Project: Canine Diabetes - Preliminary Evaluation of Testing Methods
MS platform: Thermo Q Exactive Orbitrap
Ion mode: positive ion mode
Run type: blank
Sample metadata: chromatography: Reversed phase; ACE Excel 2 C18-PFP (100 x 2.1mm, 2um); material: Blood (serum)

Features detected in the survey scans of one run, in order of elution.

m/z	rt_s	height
92.5034	862	2.2e5
89.0081	862	6.0e5
91.0082	862	3.3e5
109.0226	863	5.4e5
81.5204	863	6.3e5
89.0081	863	5.4e5
701.5570	863	1.3e5
328.3200	864	2.3e5
310.3094	864	2.1e5
350.3023	864	1.5e5
74.0600	864	4.8e5
89.0081	864	6.0e5
414.3202	864	2.6e5
92.0061	864	9.3e4
419.2763	865	1.4e5
241.2155	866	9.7e4
110.9876	866	2.2e5
283.2623	866	5.1e5
111.0538	866	1.8e5
140.0816	866	1.6e5
89.0081	867	6.2e5
227.1999	867	1.7e5
93.5030	867	9.9e4
614.4831	867	1.2e5
81.5204	868	6.3e5
91.0084	868	3.2e5
221.1531	868	9.0e4
114.5165	868	8.8e4
92.0062	868	1.1e5
109.0225	869	4.9e5
432.7560	869	2.2e5
375.2497	869	2.0e5
227.1272	869	8.9e4
370.2942	869	2.8e5
512.4151	870	8.9e4
110.9896	870	3.0e5
103.0864	870	4.9e5
97.0760	870	3.7e5
328.3199	870	1.8e5
350.3023	870	1.1e5
87.0916	870	1.1e5
310.3095	871	2.0e5
262.1430	871	3.3e5
111.0541	872	1.2e5
89.0081	872	5.2e5
570.4564	872	1.5e5
434.2612	872	9.0e4
109.0225	872	4.9e5
142.0974	872	9.8e4
81.5204	873	5.1e5
92.0064	873	1.2e5
91.0084	873	3.3e5
221.1530	873	1.2e5
92.5032	874	2.4e5
468.3883	874	1.5e5
112.0503	874	1.2e5
89.0081	874	5.8e5
283.2623	874	4.1e5
70.9910	874	1.8e5
92.0061	874	1.1e5
780.5491	874	1.5e5
84.0576	874	9.4e4
163.0749	875	6.7e5
339.1574	875	9.0e4
365.1348	875	4.5e5
109.0225	875	4.5e5
343.1530	875	3.7e5
360.1794	875	2.4e5
110.9876	875	2.4e5
297.2414	875	9.9e4
89.0081	876	5.0e5
526.4303	876	3.0e5
403.2469	876	2.1e5
527.4339	877	9.8e4
177.1131	877	8.9e4
92.0063	877	1.2e5
443.2395	878	1.3e5
429.3182	878	1.2e5
424.3622	878	2.7e5
91.0055	879	1.3e5
93.5030	879	1.0e5
422.7618	879	8.8e4
89.0081	879	5.2e5
419.7473	879	1.2e5
81.0447	880	2.4e5
70.9910	880	1.6e5
92.0064	880	1.3e5
87.0916	880	1.1e5
89.5066	881	7.0e5
482.4042	881	5.7e5
407.7473	881	1.6e5
487.3594	881	1.3e5
92.5032	881	2.5e5
89.0081	881	5.1e5
110.8970	881	9.2e4
89.5066	881	6.8e5
111.1422	881	1.3e5
108.0809	881	1.3e5
111.0536	882	1.5e5
313.1425	882	4.1e5
275.2575	882	1.7e5
301.1402	882	1.2e5
297.2398	882	1.7e5
89.0081	883	5.4e5
229.5822	883	4.4e5
209.0690	883	3.0e5
210.0666	883	1.4e5
299.2573	883	1.3e5
104.1068	883	9.3e4
89.5066	883	7.0e5
230.5797	883	1.6e5
190.0495	883	9.9e4
380.3361	883	4.0e5
385.2915	883	2.2e5
363.3092	883	1.5e5
111.0507	884	2.8e5
228.2316	884	2.3e5
110.9895	884	2.8e5
227.2000	884	1.0e5
421.3510	885	1.5e5
92.0062	885	1.1e5
356.2844	885	8.8e4
443.3334	885	3.6e5
91.0084	885	2.9e5
134.0317	885	1.1e5
89.0081	886	4.9e5
70.9910	886	1.6e5
92.5032	886	2.7e5
109.0225	887	4.1e5
433.2577	887	1.3e5
89.0081	887	4.6e5
434.2612	887	1.1e5
89.5066	887	6.3e5
87.0916	888	1.4e5
486.1124	888	9.6e4
336.3098	888	6.5e5
89.5066	888	6.0e5
445.1191	888	5.1e5
341.2653	888	3.4e5
319.2833	888	3.1e5
190.0710	888	1.5e5
92.0060	888	1.0e5
463.1296	888	5.3e5
480.1563	888	4.4e5
81.5204	888	3.5e5
485.1118	888	2.4e5
223.0626	888	1.5e5
297.0816	888	1.2e5
371.1004	888	1.0e5
84.0577	889	1.1e5
89.0081	889	4.8e5
70.9910	890	1.5e5
112.0504	890	1.2e5
109.0225	890	3.8e5
92.5032	890	2.7e5
89.5066	890	6.3e5
399.3070	890	4.9e5
377.3250	890	3.8e5
286.3097	890	3.6e5
109.0225	891	3.9e5
92.0064	891	1.0e5
804.5499	892	1.0e5
831.5697	892	1.3e5
89.0081	892	4.4e5
830.5660	893	2.2e5
135.0661	893	1.4e5
70.9910	893	1.6e5
89.5066	894	6.2e5
109.0225	894	3.8e5
151.0968	894	1.4e5
103.0865	894	5.0e5
128.1181	894	4.2e5
140.0817	894	4.2e5
126.1026	894	3.0e5
128.0818	894	2.5e5
136.0867	894	1.7e5
112.0865	894	1.5e5
123.0793	894	1.4e5
163.0976	894	1.4e5
108.0683	894	1.4e5
115.0862	894	1.1e5
174.0899	894	1.0e5
156.0765	894	1.0e5
101.0345	894	1.0e5
115.0502	894	8.8e4
153.1133	894	1.0e5
275.2574	894	2.0e5
111.0537	894	1.6e5
93.5030	894	9.2e4
297.2400	895	1.5e5
355.2808	895	5.4e5
333.2988	895	4.1e5
81.5204	895	3.0e5
71.0850	896	1.8e5
81.0447	896	2.8e5
112.0504	896	1.1e5
86.0793	896	1.1e5
102.0659	896	9.4e4
89.5066	896	6.6e5
109.0225	896	3.7e5
92.0063	896	1.1e5
141.5281	896	1.1e5
796.6159	896	9.0e4
256.2994	896	3.4e5
81.5204	896	3.2e5
574.5757	896	1.9e5
142.0972	896	1.0e5
111.1424	896	9.3e4
81.0447	897	3.0e5
304.2982	897	2.5e5
87.0553	897	2.3e5
241.8886	897	2.0e5
87.0916	897	1.8e5
108.0682	897	1.5e5
98.0712	897	1.1e5
123.0794	897	1.1e5
286.9049	897	1.0e5
113.0706	897	6.7e5
140.0816	897	3.0e5
242.6782	897	2.8e5
299.2564	897	2.0e5
141.0907	897	9.5e4
165.9830	897	8.8e4
245.2944	897	2.0e5
110.0231	898	3.0e5
70.9911	898	1.8e5
114.5181	898	9.9e4
121.0231	898	3.9e5
99.0136	898	9.1e4
71.0853	898	3.7e5
92.5031	898	2.6e5
109.5154	898	9.3e4
89.5066	898	6.1e5
111.0385	898	5.8e5
241.8841	898	1.7e5
102.0661	898	1.2e5
92.0063	898	1.2e5
108.0227	898	1.2e5
120.5271	898	1.2e5
91.0084	899	2.6e5
84.0576	899	2.1e5
90.5258	899	3.6e5
81.5204	899	2.8e5
108.5176	899	2.3e5
134.0315	899	1.5e5
84.0576	900	2.0e5
83.0410	900	1.3e5
133.0758	900	1.0e5
91.0055	900	1.2e5
89.0081	900	4.4e5
91.0084	900	3.2e5
422.7620	900	9.4e4
92.0061	901	1.1e5
81.0448	901	2.9e5
70.9910	901	1.5e5
152.0467	901	9.0e4
184.4849	901	8.8e4
87.0916	901	1.2e5
99.5311	901	1.2e5
81.5204	902	2.7e5
111.1166	902	2.3e5
199.1687	902	4.0e5
311.2547	902	1.1e5
110.9900	902	2.7e5
111.9872	902	1.0e5
81.0447	902	3.1e5
403.2320	902	1.4e5
289.2729	902	1.2e5
89.0081	903	4.4e5
91.0083	903	2.8e5
92.5032	903	2.5e5
81.5204	903	2.5e5
111.9862	904	1.0e5
93.5030	904	1.0e5
92.0063	904	9.2e4
299.2568	904	1.4e5
377.3250	904	1.1e5
83.0806	904	9.1e4
831.5697	905	1.3e5
92.0062	905	1.0e5
804.5498	905	9.3e4
395.3552	905	8.9e4
89.0081	905	4.9e5
399.3070	905	1.2e5
114.5177	905	8.7e4
91.0084	906	3.3e5
111.9869	906	9.7e4
110.0233	906	2.8e5
349.1997	906	2.4e5
149.0230	907	1.4e5
371.1818	907	2.3e5
70.9910	907	1.5e5
110.9894	907	2.7e5
81.5204	907	2.5e5
366.2264	907	1.3e5
87.0916	908	1.5e5
300.2889	908	3.2e5
101.0345	908	1.0e5
91.0083	909	3.1e5
110.9891	909	2.7e5
111.9861	909	1.0e5
111.1421	909	9.3e4
92.0062	909	1.2e5
92.5032	911	2.6e5
70.9910	911	1.6e5
87.0916	911	1.3e5
443.2394	911	2.4e5
143.1062	911	1.1e5
403.2470	911	1.0e5
108.0683	911	1.0e5
438.2842	911	2.7e5
279.1584	911	1.7e5
125.0959	912	4.1e5
130.5332	912	9.1e4
89.0081	912	4.6e5
91.0084	913	3.3e5
70.9909	913	1.6e5
111.0546	913	1.2e5
87.0916	913	1.2e5
438.3780	913	8.8e4
149.0229	914	1.9e5
407.2781	914	6.6e5
89.5066	914	4.5e5
429.2602	914	2.7e5
424.3046	914	1.6e5
92.0063	914	1.1e5
70.9909	915	1.6e5
112.0503	915	1.2e5
111.9864	915	1.1e5
422.2644	916	1.1e5
81.5204	916	2.3e5
89.0081	917	4.5e5
356.3513	917	2.4e5
70.9910	917	1.7e5
422.7621	917	9.2e4
91.0083	917	3.0e5
131.0815	917	8.8e4
81.5204	918	2.1e5
81.5204	919	2.1e5
103.0865	919	5.2e5
89.5066	919	4.7e5
394.3522	920	1.6e5
92.0064	920	1.1e5
91.0084	920	2.8e5
87.0917	920	2.2e5
111.0537	920	1.7e5
70.9910	920	1.4e5
81.0448	920	3.3e5
434.2616	920	1.6e5
101.0345	920	1.0e5
81.5204	920	2.6e5
92.5032	920	2.5e5
91.0083	921	2.9e5
108.0683	921	1.3e5
70.9910	921	1.6e5
356.3513	922	2.2e5
338.3408	922	1.5e5
126.1025	922	3.1e5
156.0764	922	9.2e4
89.0081	922	4.5e5
128.1180	922	3.6e5
92.0064	922	1.2e5
110.0234	922	2.6e5
81.5204	923	2.1e5
89.5066	923	4.3e5
91.0083	924	2.7e5
140.0816	925	2.7e5
123.0791	925	1.8e5
115.0502	925	9.2e4
89.0081	925	4.2e5
81.0447	925	3.6e5
350.3255	925	1.6e5
78.9988	925	9.8e4
110.9895	925	2.8e5
131.0815	926	9.7e4
92.5032	926	3.2e5
434.2614	926	1.7e5
89.0081	926	4.2e5
81.5204	926	2.1e5
70.9910	926	1.7e5
112.0504	927	1.2e5
90.5258	927	2.6e5
91.0084	928	3.0e5
149.0229	928	1.3e5
279.1584	928	1.7e5
429.2605	928	1.2e5
407.2780	928	1.4e5
70.9910	928	1.5e5
89.5066	929	4.4e5
92.0063	929	9.8e4
101.0345	929	1.1e5
442.4068	929	9.4e4
81.0447	930	2.9e5
70.9910	930	1.7e5
81.5203	930	1.7e5
131.0815	931	9.4e4
89.5066	931	4.3e5
81.5204	931	2.4e5
92.0063	932	1.1e5
89.0081	932	4.4e5
